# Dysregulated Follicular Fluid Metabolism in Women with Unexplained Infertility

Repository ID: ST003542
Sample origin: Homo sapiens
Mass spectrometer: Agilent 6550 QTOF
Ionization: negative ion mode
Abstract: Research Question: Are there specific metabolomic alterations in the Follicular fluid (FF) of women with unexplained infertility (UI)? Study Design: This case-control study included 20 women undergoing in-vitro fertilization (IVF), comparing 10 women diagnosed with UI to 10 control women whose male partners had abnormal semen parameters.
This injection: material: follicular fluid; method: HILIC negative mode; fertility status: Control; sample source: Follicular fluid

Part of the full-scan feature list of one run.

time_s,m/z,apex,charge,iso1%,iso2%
1251,196.907,6.5e2,-,-,-
1251,225.895,4.7e2,-,-,-
1252,230.846,8.0e2,-,-,-
1252,138.919,6.0e2,-,-,-
1252,198.855,5.5e2,-,-,-
1252,272.841,3.8e2,-,-,-
1253,158.892,7.3e2,-,-,-
1253,113.024,4.3e2,-,-,-
1255,193.859,4.7e2,-,-,-
1255,201.879,4.5e2,-,-,-
1255,206.840,4.2e2,-,-,-
1255,220.811,3.2e2,-,-,-
1255,212.952,2.9e2,-,-,-
1256,365.048,8.5e2,-,-,-
1256,176.936,7.3e2,-,-,-
1256,281.851,6.4e2,-,-,-
1256,212.884,4.1e2,-,-,-
1256,218.808,3.6e2,-,-,-
1258,263.841,8.0e2,-,-,-
1258,158.978,6.7e2,-,-,-
1258,104.926,4.3e2,-,-,-
1261,180.973,1.0e3,-,-,-
1261,154.973,5.7e2,-,-,-
1261,165.838,5.0e2,-,-,-
1261,256.953,4.8e2,-,-,-
1261,313.878,4.7e2,-,-,-
1261,190.891,4.6e2,-,-,-
1261,354.988,4.4e2,-,-,-
1261,176.044,2.5e2,-,-,-
1262,136.913,7.0e2,-,-,-
1262,317.826,5.5e2,-,-,-
1262,156.955,4.0e2,-,-,-
1263,228.850,9.7e2,-,-,-
1263,183.912,8.3e2,-,-,-
1263,168.948,8.0e2,-,-,-
1263,170.870,6.0e2,-,-,-
1263,138.864,5.1e2,-,-,-
1263,249.846,4.4e2,-,-,-
1263,225.827,3.4e2,-,-,-
1263,230.870,2.9e2,-,-,-
1264,220.848,8.7e2,-,-,-
1264,417.645,5.8e2,-,-,-
1264,200.920,5.1e2,-,-,-
1264,190.972,3.9e2,-,-,-
1264,274.825,3.7e2,-,-,-
1264,129.867,3.1e2,-,-,-
1265,194.859,9.0e2,-,-,-
1265,304.915,4.3e2,-,-,-
1265,113.023,3.7e2,-,-,-
1266,138.918,7.2e2,-,-,-
1266,609.075,4.2e2,-,-,-
1266,144.902,3.3e2,-,-,-
1267,222.842,7.5e2,-,-,-
1267,176.039,3.4e2,-,-,-
1268,655.067,1.0e3,-,-,-
1268,283.262,6.5e2,-,-,-
1268,161.947,5.5e2,-,-,-
1268,190.855,4.8e2,-,-,-
1271,180.972,9.7e2,-,-,-
1271,138.868,7.4e2,-,-,-
1271,212.957,5.5e2,-,-,-
1271,180.900,5.1e2,-,-,-
1271,189.870,4.1e2,-,-,-
1273,220.846,6.8e2,-,-,-
1273,150.982,5.2e2,-,-,-
1274,116.927,9.4e2,-,-,-
1274,154.970,5.7e2,-,-,-
1274,263.851,5.4e2,-,-,-
1274,134.017,4.3e2,-,-,-
1274,190.928,4.2e2,-,-,-
1274,121.029,4.0e2,-,-,-
1274,648.976,3.2e2,-,-,-
1274,361.009,2.9e2,-,-,-
1275,196.909,5.7e2,-,-,-
1275,182.954,5.1e2,-,-,-
1275,170.944,4.4e2,-,-,-
1275,216.965,3.4e2,-,-,-
1276,185.877,9.2e2,-,-,-
1276,176.936,6.8e2,-,-,-
1276,198.856,4.3e2,-,-,-
1276,220.813,4.0e2,-,-,-
1276,146.962,3.9e2,-,-,-
1276,208.839,3.7e2,-,-,-
1276,325.863,3.5e2,-,-,-
1276,416.608,3.3e2,-,-,-
1277,198.918,5.5e2,-,-,-
1277,228.960,5.1e2,-,-,-
1277,193.859,4.4e2,-,-,-
1277,256.952,4.2e2,-,-,-
1277,247.099,4.0e2,-,-,-
1277,190.891,4.0e2,-,-,-
1277,123.008,4.0e2,-,-,-
1277,417.642,4.0e2,-,-,-
1279,169.831,9.4e2,-,-,-
1279,165.840,7.4e2,-,-,-
1279,151.919,6.4e2,-,-,-
1279,354.994,4.6e2,-,-,-
1279,281.852,4.4e2,-,-,-
1279,306.077,3.7e2,-,-,-
1280,657.107,3.8e2,-,-,-
